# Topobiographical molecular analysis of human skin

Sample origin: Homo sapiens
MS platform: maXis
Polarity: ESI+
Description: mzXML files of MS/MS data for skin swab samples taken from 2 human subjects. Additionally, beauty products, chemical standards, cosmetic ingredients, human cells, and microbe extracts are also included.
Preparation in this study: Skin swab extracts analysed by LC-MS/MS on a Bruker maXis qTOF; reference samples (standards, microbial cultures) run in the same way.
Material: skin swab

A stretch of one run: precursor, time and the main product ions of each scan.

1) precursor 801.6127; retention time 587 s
157.1228 | 31.9
233.1799 | 20.6
722.5552 | 69.0
723.0507 | 45.3
725.0400 | 27.5
727.5057 | 100.0
728.0105 | 78.8
728.5135 | 36.9
729.0087 | 21.9
735.4985 | 22.8

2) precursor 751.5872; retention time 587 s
115.1101 | 62.2
117.0931 | 43.9
173.1553 | 57.3
714.0317 | 100.0
714.5303 | 79.3
724.4705 | 47.6
727.5010 | 39.0
748.0420 | 46.3
749.0596 | 79.3
749.5488 | 73.1

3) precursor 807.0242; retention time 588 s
722.5590 | 12.6
723.0518 | 13.3
725.0265 | 25.6
725.5357 | 17.8
726.0413 | 17.7
727.5068 | 100.0
728.0071 | 90.1
728.5131 | 40.8
804.0787 | 14.9
804.5783 | 19.3

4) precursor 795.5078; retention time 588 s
117.0918 | 7.0
234.1812 | 7.0
723.0530 | 6.8
727.5076 | 100.0
728.0121 | 90.9
728.5159 | 56.4
729.0086 | 20.0
792.6013 | 7.4
793.0798 | 12.2
793.5837 | 18.2

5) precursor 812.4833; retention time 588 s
270.2116 | 3.7
726.5159 | 3.7
727.5087 | 96.7
728.0095 | 100.0
728.5082 | 39.0
729.0098 | 17.6
729.5099 | 6.1
735.5006 | 6.5
771.0237 | 4.3
812.4803 | 6.1

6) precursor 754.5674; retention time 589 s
115.1114 | 19.5
117.0910 | 9.3
173.1544 | 12.8
231.1941 | 6.5
523.3845 | 6.4
727.5076 | 22.0
728.0101 | 14.7
751.5713 | 100.0
752.0730 | 69.6
752.5734 | 36.8

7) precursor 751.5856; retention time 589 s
115.1110 | 85.8
117.0911 | 82.6
173.1536 | 100.0
175.1340 | 30.5
231.1959 | 67.9
233.1753 | 35.8
567.5551 | 40.5
568.5528 | 48.4
715.0429 | 27.4
743.5716 | 46.8

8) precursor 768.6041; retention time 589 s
174.1579 | 11.1
727.5042 | 87.3
728.0078 | 56.5
728.5138 | 45.7
736.0057 | 18.1
742.4946 | 19.4
743.5043 | 14.9
744.9746 | 15.6
745.4734 | 14.3
768.5961 | 100.0

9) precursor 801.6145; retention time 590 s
157.1235 | 39.0
722.5546 | 94.2
723.0540 | 62.8
723.5547 | 58.2
725.5265 | 34.9
727.5101 | 100.0
728.0129 | 97.1
728.5162 | 72.1
735.4994 | 36.6
736.0066 | 40.1

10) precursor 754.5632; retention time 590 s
115.1101 | 7.6
117.0912 | 8.0
173.1532 | 12.4
231.1939 | 5.1
233.1765 | 4.4
743.5571 | 4.8
751.5731 | 82.0
752.0757 | 100.0
752.5752 | 47.6
754.5520 | 42.0

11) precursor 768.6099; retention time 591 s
727.5059 | 95.7
728.0089 | 100.0
728.5123 | 37.1
729.0083 | 43.1
735.5013 | 47.4
735.9916 | 43.1
742.9996 | 31.0
743.5068 | 37.1
744.4700 | 38.0
765.5858 | 40.5

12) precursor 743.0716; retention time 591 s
173.1535 | 20.4
284.2941 | 23.8
566.5509 | 100.0
567.5552 | 36.8
584.5607 | 75.0
739.0474 | 33.3
739.5452 | 76.6
740.0499 | 77.5
740.5524 | 25.2
743.0619 | 68.8

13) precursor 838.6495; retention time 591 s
117.0888 | 24.9
173.1534 | 27.3
231.1974 | 16.6
233.1736 | 14.9
727.5043 | 18.7
728.0073 | 17.3
728.5084 | 28.4
768.6001 | 24.2
769.6055 | 19.4
838.6378 | 100.0

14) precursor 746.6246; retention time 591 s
173.1530 | 30.9
175.1320 | 21.2
231.1962 | 24.3
233.1749 | 20.9
266.2826 | 20.6
269.7213 | 20.7
289.2350 | 16.6
584.5606 | 100.0
585.5607 | 32.0
743.4790 | 15.9

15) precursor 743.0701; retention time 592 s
173.1532 | 88.8
231.1956 | 53.3
299.2423 | 39.4
327.7593 | 31.7
566.5522 | 59.6
584.5620 | 34.8
739.0482 | 49.8
739.5496 | 90.2
740.0501 | 100.0
740.5507 | 49.5

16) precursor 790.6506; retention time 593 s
173.1503 | 13.3
264.2705 | 24.2
282.2806 | 22.9
298.7423 | 10.6
610.5807 | 13.0
611.5712 | 11.4
628.5877 | 100.0
629.5883 | 41.5
788.0797 | 13.3
788.5909 | 13.3

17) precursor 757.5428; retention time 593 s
117.0910 | 4.3
173.1522 | 8.1
371.2362 | 4.3
727.5076 | 7.4
728.0074 | 7.6
753.5740 | 4.9
754.0508 | 81.6
754.5533 | 100.0
755.0542 | 42.4
755.5554 | 23.0

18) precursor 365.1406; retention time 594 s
123.0806 | 4.4
157.1183 | 4.0
163.0775 | 4.2
365.1355 | 100.0

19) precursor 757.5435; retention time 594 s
173.1522 | 6.9
725.0004 | 7.8
735.4877 | 5.7
736.4926 | 5.9
754.0514 | 83.7
754.5514 | 100.0
755.0540 | 53.0
755.5550 | 25.1
756.0189 | 17.4
757.5328 | 21.4

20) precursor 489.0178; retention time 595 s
203.1122 | 79.2
231.1954 | 59.2
249.1009 | 53.3
281.1684 | 60.0
289.1337 | 83.4
290.1731 | 75.8
347.1725 | 100.0
405.2166 | 61.7
483.6649 | 86.7
484.0129 | 58.3

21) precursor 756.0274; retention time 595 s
724.4971 | 19.8
725.0020 | 24.2
725.5019 | 14.1
735.4910 | 18.8
735.9898 | 19.3
736.4963 | 10.6
752.0754 | 36.3
752.5710 | 29.3
753.0690 | 15.1
754.0518 | 100.0

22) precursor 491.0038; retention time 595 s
115.1109 | 24.1
173.1516 | 25.3
203.1114 | 24.5
232.1346 | 26.5
249.1003 | 45.7
280.1758 | 26.1
347.1729 | 25.3
489.0093 | 66.6
489.3427 | 100.0
490.9976 | 61.2
